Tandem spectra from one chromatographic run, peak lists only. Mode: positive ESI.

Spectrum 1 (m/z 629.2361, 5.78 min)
184.1402 9
219.1357 10
223.0552 13
225.0373 7
231.0263 5
237.1157 6
245.1099 8
280.1879 13
285.1258 11
285.2595 6
331.1027 100
332.1124 14
335.2155 6
343.0649 6
343.1113 17
355.0683 8
365.1980 7
371.1028 13
394.3813 7
429.1773 6
435.2879 8
459.2379 7
471.3482 5
583.3162 6
593.4185 6
615.4665 6
621.0919 6
629.2431 65

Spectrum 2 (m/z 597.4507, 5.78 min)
147.1138 13
163.1470 31
185.1154 17
204.1267 16
245.2257 25
259.2093 14
277.2198 13
279.2321 30
291.2274 16
293.2558 15
337.1651 18
375.3585 17
391.3544 31
399.3248 16
405.3696 42
409.3795 14
418.3613 13
421.4108 17
543.4805 14
559.4808 17
560.4683 17
561.4803 26
577.4833 41
578.4896 23
579.4846 28
594.4661 30
595.4360 97
597.4428 100

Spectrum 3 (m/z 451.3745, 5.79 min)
93.0764 10
107.0847 11
184.1268 10
184.8857 7
197.0978 11
199.0385 6
229.1509 9
237.8106 8
264.2399 8
279.0720 16
279.2294 6
343.1091 8
387.2882 5
390.1823 7
413.2642 16
436.3946 9
449.1702 8
449.2411 5
449.2879 9
449.3583 14
451.3771 100

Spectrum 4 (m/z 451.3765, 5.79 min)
123.1156 4
150.0862 10
164.9778 4
194.9926 10
209.0756 8
249.2535 5
263.2452 12
275.0930 9
345.1983 7
383.3127 8
389.1896 7
389.2355 11
393.1390 5
395.1670 7
417.1725 4
417.3618 8
427.8015 5
431.8279 9
436.4284 12
449.3276 5
449.3515 4
449.3990 6
451.3779 100

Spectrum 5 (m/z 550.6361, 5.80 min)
83.0504 48
113.0961 47
125.0541 39
211.0991 38
237.1832 42
241.1593 47
249.1053 39
260.2065 32
261.2131 40
298.3433 42
317.2072 32
331.3369 35
337.0813 42
337.1747 96
375.2726 32
384.9367 34
385.3192 56
394.2222 38
449.3597 35
475.3614 32
509.3206 34
513.4427 32
515.4359 45
519.4520 34
531.4344 47
547.4321 100
548.4464 100
548.6422 52

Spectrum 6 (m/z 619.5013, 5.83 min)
101.0703 5
229.9237 5
245.9301 6
248.9118 6
252.9273 5
268.9839 5
269.9363 8
287.9425 6
305.1790 6
311.9426 10
337.2285 18
339.2506 35
351.9559 7
372.9567 8
391.9685 6
393.9630 8
396.1971 5
434.9610 6
475.9935 12
540.0042 31
541.0059 5
551.0159 5
556.5120 7
558.0131 8
571.3079 6
583.4345 5
616.4532 5
617.4738 100

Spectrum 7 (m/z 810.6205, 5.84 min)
124.9985 3
184.0714 100
185.0753 6
625.5407 3
750.5352 2
808.5732 5

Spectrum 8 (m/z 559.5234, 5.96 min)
80.9460 7
109.1080 10
115.9620 7
131.0683 6
141.0887 6
208.8870 6
218.9527 5
226.9963 7
227.2172 5
235.7803 7
273.2057 7
343.1630 6
391.3640 5
400.7565 6
412.3343 5
413.3497 5
413.7902 8
472.4216 5
475.2931 9
513.9377 7
515.4861 5
524.3595 5
524.4724 6
539.4199 7
543.4765 6
557.3975 5
557.4825 6
559.5195 100

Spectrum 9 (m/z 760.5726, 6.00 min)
184.0716 100
185.0726 8
758.0198 2
758.5670 4

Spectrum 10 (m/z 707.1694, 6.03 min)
90.9764 1
121.9320 2
167.0643 2
223.0625 4
225.0566 2
226.0563 2
282.0537 2
283.0457 2
287.9232 2
297.0835 3
299.0681 2
324.9785 2
356.0667 2
357.0493 2
358.0686 2
359.0269 3
372.0981 3
373.1052 4
422.8924 1
429.0906 1
433.0782 2
445.1191 2
447.1241 3
582.9034 2
644.0043 2
664.4452 2
668.8036 2
707.1694 100

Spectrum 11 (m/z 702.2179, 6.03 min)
207.0310 13
223.0647 36
224.0614 15
225.0430 38
281.0498 19
285.0047 13
297.0913 20
298.0848 16
299.0623 31
341.0110 32
355.0705 83
356.0694 18
357.0702 22
359.0239 20
360.0262 23
371.1004 100
372.0944 19
373.0995 15
429.0908 51
430.0870 30
431.0819 23
445.1160 35
446.1246 15
447.1205 19
520.6959 13
560.5180 13
663.4530 27
663.4930 17

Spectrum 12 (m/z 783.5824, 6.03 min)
146.9816 6
184.0713 100
185.0725 4
281.1016 2
479.3456 2
524.3636 3
577.5224 8
599.5067 10
600.5049 6
613.4489 2
619.4938 6
723.4954 14
724.4918 3
725.5002 4
728.4760 2
736.3859 2
780.5311 4

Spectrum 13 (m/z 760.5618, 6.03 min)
184.0721 100
185.0747 8

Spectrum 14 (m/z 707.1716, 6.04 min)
80.9469 4
164.9842 2
223.0653 3
227.0341 3
242.0874 2
273.1040 2
284.8104 5
298.0786 3
299.0684 2
326.7719 2
337.1601 2
355.0807 3
356.0738 5
357.0716 4
371.1119 2
372.1014 4
373.0993 6
411.1617 2
421.1499 3
431.0846 5
447.1191 4
448.1187 3
449.1091 3
521.1403 4
537.2250 2
593.8297 2
688.1104 3
707.1698 100

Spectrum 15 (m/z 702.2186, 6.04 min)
99.0823 13
167.0530 19
190.8984 14
210.8880 20
223.0623 54
225.0498 26
226.0408 22
266.9975 14
281.0529 25
285.0074 33
291.9377 14
300.0557 13
341.0162 36
355.0727 100
356.0676 14
357.0620 26
359.0313 19
361.0270 21
369.3721 16
371.1008 72
372.1050 18
373.1029 16
429.0927 34
430.0923 17
445.1113 24
447.1390 17
663.4462 24
664.4597 17

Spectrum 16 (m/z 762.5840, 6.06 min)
184.0716 100
185.0754 5
186.0797 2
760.5886 36

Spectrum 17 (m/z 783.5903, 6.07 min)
86.0960 3
146.9789 8
184.0096 2
184.0411 3
184.0717 100
185.0740 10
188.0186 4
355.0733 3
376.0515 3
418.9618 2
465.7728 3
466.7314 3
522.3806 2
533.1063 3
536.9225 3
551.3326 2
559.5134 4
577.5253 7
599.5003 9
600.4919 3
601.4973 2
619.4893 9
650.9929 2
713.3867 2
723.4998 15
724.5107 5
779.5109 3
780.5435 4

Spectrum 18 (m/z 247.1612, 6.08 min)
107.9649 7
124.0860 100
125.0901 12
152.9536 4
162.9939 2
189.0477 5
189.9969 3
204.8624 2
206.1418 8
212.1419 3
217.8717 3
230.1337 4
240.8724 2
247.1639 12

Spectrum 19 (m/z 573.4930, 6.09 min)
172.9789 6
177.1119 6
203.9030 4
234.9338 5
251.1273 5
253.1427 7
260.8488 5
266.8487 5
319.2225 5
322.2431 4
331.1334 5
346.1622 5
379.8653 8
382.9520 5
394.1687 4
402.7281 6
404.8885 5
444.2379 4
456.7631 7
458.3605 6
460.3824 5
513.1957 4
513.3074 5
541.4472 5
557.4585 5
563.6922 8
571.2032 6
573.4907 100

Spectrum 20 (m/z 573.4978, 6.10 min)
129.0687 7
153.0520 8
183.0933 6
184.8829 7
207.0107 6
245.2399 10
260.1405 8
277.9605 7
287.8273 6
293.0956 7
293.2407 7
301.2103 8
305.2506 7
354.2844 9
360.0468 7
366.2328 6
382.9590 9
400.7188 7
419.3892 6
435.3444 9
473.4686 8
478.3307 7
540.4625 7
557.4571 8
559.4733 12
570.4614 12
571.4332 9
573.5021 100

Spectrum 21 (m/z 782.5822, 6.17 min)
146.9780 8
184.0198 3
184.0722 100
362.1736 3
364.8420 2
380.3113 2
413.9867 2
504.3356 4
551.3334 3
568.6338 2
575.7651 3
578.5121 3
597.4886 4
599.5071 6
600.5156 4
611.4821 2
613.1616 3
619.4969 3
619.5234 3
710.3521 2
723.4994 8
724.4722 3
740.9897 2
780.5452 4

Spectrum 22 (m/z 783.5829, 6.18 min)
80.9467 2
146.9782 3
184.0720 100
334.1270 2
361.2741 2
559.5128 2
577.5126 2
579.5253 3
599.4662 3
599.5003 6
600.5058 2
723.4989 14
724.5041 3
725.4909 2
780.5474 4
783.5714 19

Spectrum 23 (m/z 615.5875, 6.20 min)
107.9674 7
156.9424 12
226.8815 8
234.8916 9
251.0072 10
266.8569 7
275.1995 8
278.8900 9
301.1927 7
318.2096 16
323.1273 7
332.2646 8
337.8147 10
342.7632 7
346.8723 8
352.1556 10
356.7563 8
359.2030 7
389.2926 7
418.9462 8
489.7610 8
495.0530 7
516.6506 10
553.0411 8
559.5203 20
611.9325 9
613.3679 13
615.5798 100

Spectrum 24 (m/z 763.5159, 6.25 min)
101.0685 3
124.9984 3
184.0716 100
185.0762 6
760.5891 35
761.5886 25

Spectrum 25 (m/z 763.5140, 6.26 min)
101.0695 3
184.0714 100
185.0767 5
760.5864 31
761.5886 17

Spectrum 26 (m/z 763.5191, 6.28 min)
101.0713 4
184.0716 100
185.0733 6
760.5858 34
761.5906 29

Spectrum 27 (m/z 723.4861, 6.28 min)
439.1939 3
495.2625 5
551.3278 4
567.2445 2
607.3932 6
608.3941 3
622.5859 2
663.4539 12
664.4603 3
685.3560 3
685.4355 100
686.4391 25
687.4441 9

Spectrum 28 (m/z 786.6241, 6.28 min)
123.0959 2
124.0858 6
124.9995 3
184.0715 100
185.0758 4
601.5090 3
663.4643 4
724.5122 3
782.5697 7
783.5659 6
784.5652 3

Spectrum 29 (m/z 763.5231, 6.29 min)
101.0699 15
184.0716 100
185.0748 13
760.5838 34
761.5863 14

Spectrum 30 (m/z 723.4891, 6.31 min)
495.2656 5
551.3298 3
552.3240 4
607.3967 6
663.4609 12
664.4692 3
685.4360 100
686.4397 34
687.4421 7

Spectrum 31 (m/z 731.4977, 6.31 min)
134.0343 10
184.0736 41
190.9013 10
203.1006 7
229.0069 9
255.1183 8
286.8068 6
343.7740 9
460.6910 8
462.2989 10
478.2473 8
533.7753 11
538.6279 8
561.1243 8
574.3952 8
576.9694 7
584.4125 9
617.4191 9
619.3251 10
620.4999 8
625.6049 8
626.7560 7
686.4373 86
687.4487 100
687.9800 9
688.4617 18
689.4547 8
699.0324 8

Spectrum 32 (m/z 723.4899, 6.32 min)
495.2640 4
551.3365 8
607.3954 6
608.3992 5
663.4548 14
664.4543 7
685.4373 100
686.4386 31
687.4430 8

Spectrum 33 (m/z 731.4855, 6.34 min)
184.0281 8
184.0737 50
185.0807 9
195.0829 5
200.9477 6
259.2377 8
260.1900 7
340.9652 5
347.0865 6
370.7426 5
392.2997 8
396.1538 7
441.3180 10
473.6643 5
519.6999 6
531.4870 5
557.6478 6
580.4053 6
589.5490 5
613.6003 8
677.4492 12
685.4186 5
686.4429 54
687.4407 100
688.4456 24
688.7335 6
689.4510 6
727.4974 5

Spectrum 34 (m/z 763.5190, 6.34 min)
101.0703 17
184.0717 100
185.0732 4
760.5895 45
761.5873 28

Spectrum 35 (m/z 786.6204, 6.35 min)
124.0834 4
146.9802 5
184.0717 100
185.0712 9
460.8024 2
550.8371 2
552.3391 3
577.5185 5
578.4979 2
599.4968 3
663.4656 3
664.4573 4
723.4991 6
724.4988 3
782.5605 9
783.5706 10
784.5767 6

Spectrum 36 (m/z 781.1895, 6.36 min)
116.1036 5
124.0822 8
146.9791 13
184.0708 100
208.8918 5
225.1090 4
299.0560 4
302.8222 5
309.1202 4
353.8015 4
355.0709 8
361.8336 5
374.0982 5
438.8299 4
447.1102 4
478.2995 4
534.5980 4
546.6351 4
579.5303 4
589.4386 5
599.5074 13
600.5040 5
601.4922 5
663.4528 6
705.5330 6
723.5038 6
724.5148 6
781.1909 36

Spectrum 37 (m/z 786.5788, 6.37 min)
124.0861 6
146.9792 2
166.0654 2
184.0715 100
185.0740 5
186.0754 3
525.4105 2
599.5005 3
600.5021 2
663.4773 3
782.5685 7
783.1964 15
783.5651 5
784.1935 9
784.5759 2

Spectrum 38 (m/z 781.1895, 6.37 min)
124.0891 3
141.0943 4
146.9797 7
184.0732 61
223.0612 7
224.0558 5
266.9967 7
297.0792 4
299.0500 5
342.0120 5
355.0703 10
356.0522 4
357.0631 6
359.0343 5
361.0203 4
371.1009 13
372.0992 12
373.1028 10
429.0943 4
430.0933 4
441.2969 3
445.1151 5
448.1187 3
599.4975 6
600.5139 4
663.4557 5
723.4971 6
781.1851 100

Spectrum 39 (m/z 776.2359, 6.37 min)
110.0683 22
184.0697 17
191.0733 18
223.0634 30
225.0379 24
266.9987 19
281.0491 24
283.0504 27
285.0046 22
300.0652 23
355.0694 100
356.0611 39
357.0775 17
359.0265 21
371.1027 85
372.0993 41
373.0980 30
429.0977 43
430.0954 19
445.1210 60
446.1136 40
503.1068 56
519.1309 22
577.5211 38
615.3154 22
639.5822 19
723.4956 18
742.1909 22

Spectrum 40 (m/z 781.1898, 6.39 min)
116.1060 3
184.0732 27
223.0617 3
224.0622 3
266.9949 3
268.9926 3
300.0555 5
355.0722 6
356.0670 5
357.0681 8
371.0984 7
372.1020 4
373.0909 5
374.0923 3
429.0905 4
431.0931 2
432.0869 3
446.1312 3
448.1235 4
577.5184 7
578.5216 4
599.4988 6
600.5047 4
663.4625 3
723.4965 6
724.5048 3
779.2540 3
781.1872 100

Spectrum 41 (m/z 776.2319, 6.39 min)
149.0380 11
197.0775 10
216.8972 9
223.0635 37
266.9994 20
281.0484 32
282.0526 12
297.0805 11
299.0578 19
318.9884 10
341.0103 9
355.0719 62
356.0729 24
357.0623 21
359.0263 25
361.0195 10
371.1032 100
372.1004 19
373.0926 15
389.1141 16
429.0926 26
430.0846 17
445.1104 33
446.1152 12
500.3247 10
504.1054 16
608.6197 9
731.2786 9

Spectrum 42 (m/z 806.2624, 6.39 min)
146.9818 28
175.0349 15
175.1371 11
184.0696 100
222.9831 17
231.9401 15
259.8210 13
284.8214 15
373.0590 12
397.7501 17
402.9390 15
499.9336 15
522.6985 12
582.0473 15
592.6196 19
603.5417 36
604.5378 19
623.8295 14
625.5311 18
626.5331 28
643.2759 11
663.4300 13
703.3468 22
749.5039 44
749.5601 13
750.5121 15
751.5061 14
804.5895 15

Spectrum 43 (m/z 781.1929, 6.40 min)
146.9792 5
149.0431 5
184.0720 47
268.0001 3
278.8063 4
281.0506 5
297.0837 5
327.0879 4
341.1750 3
355.0655 4
356.0887 4
357.0625 4
361.0172 4
371.0981 18
372.0976 5
373.1037 6
374.0999 8
429.0771 4
430.0925 4
431.0894 6
447.1127 9
520.1335 4
599.4892 11
663.4437 4
723.5002 7
745.2148 3
779.5837 5
781.1916 100

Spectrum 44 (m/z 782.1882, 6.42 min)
116.1082 3
123.1191 3
124.0846 7
138.9053 3
146.9837 5
149.0414 3
184.0715 100
284.8110 3
285.1387 4
297.0807 3
305.2407 3
326.9797 3
357.0740 4
358.0568 3
373.1032 3
395.3014 3
427.1128 3
469.2996 3
485.9179 4
540.6025 3
577.5122 9
600.5001 3
602.5240 3
607.4274 3
611.9320 4
723.5024 6
780.5659 5
782.1870 30

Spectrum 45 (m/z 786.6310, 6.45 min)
124.0881 3
146.9785 4
184.0717 100
185.0751 7
187.9951 2
577.5158 4
600.5248 2
664.4720 3
724.4962 2
782.5630 3
783.1753 4
783.5699 6
784.5741 5
784.6671 2

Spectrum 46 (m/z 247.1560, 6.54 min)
80.9468 15
107.9713 7
124.0866 100
125.0878 26
148.0874 8
161.0139 8
165.1083 5
166.1172 10
228.0313 6

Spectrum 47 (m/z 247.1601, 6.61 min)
80.9472 6
107.9660 6
124.0884 100
125.0890 17
132.9879 5
148.0806 10
149.0985 7
165.1133 19
191.0253 7
206.1432 4
222.8640 9
229.0779 8
234.8691 5
235.8868 7

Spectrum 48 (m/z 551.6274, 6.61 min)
139.0888 57
190.8979 55
201.0378 52
228.8744 43
250.9348 52
270.2516 100
273.0790 43
277.9016 52
283.1160 57
295.8178 59
321.0713 89
338.9012 91
352.8054 73
365.8595 57
372.0322 73
382.2327 57
385.7745 50
386.9773 68
389.8304 45
435.2679 64
442.6650 50
461.0219 45
464.6530 75
488.7166 59
510.9916 70
512.0045 48
546.7482 57
549.4243 57

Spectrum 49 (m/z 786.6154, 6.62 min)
80.9483 4
124.0874 3
124.9984 4
146.9814 5
184.0714 100
184.8900 3
185.0744 11
188.0234 2
267.1121 2
318.8415 2
332.8257 2
342.7691 2
369.0466 3
449.2725 2
577.5266 3
578.5253 6
583.4358 2
599.5007 4
600.5020 3
602.4407 2
663.4468 3
694.5153 2
761.0845 2
782.5503 7
782.5820 6
783.5668 8
784.5744 8
786.6054 38

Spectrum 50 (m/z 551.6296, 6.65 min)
78.0679 6
80.9479 10
96.9195 9
109.9689 5
184.8875 8
198.8602 20
213.9917 11
216.9275 8
228.8863 8
250.9607 8
264.8538 6
272.8603 10
283.2783 6
296.8630 6
298.3411 15
310.3131 7
313.8611 6
327.3423 7
328.7413 12
386.9930 6
414.8818 8
438.2047 7
506.9131 7
522.3580 9
527.3703 11
549.4678 11
550.0192 6
551.6295 100

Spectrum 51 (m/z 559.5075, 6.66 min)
80.9474 51
157.0859 46
181.0810 61
190.8953 42
191.8904 70
197.0784 39
220.0411 61
223.8824 100
224.8580 46
225.8796 54
247.9041 68
284.8099 39
323.3560 42
336.1604 46
342.7663 93
359.1089 37
378.9943 46
387.9789 40
390.8853 44
392.7272 37
393.3043 37
410.9232 47
459.1976 53
494.8383 63
497.0390 53
500.4518 47
514.9250 44
557.4379 37

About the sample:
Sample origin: Homo sapiens
Mass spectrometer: maXis
Title: DrugMetabolism
Tags: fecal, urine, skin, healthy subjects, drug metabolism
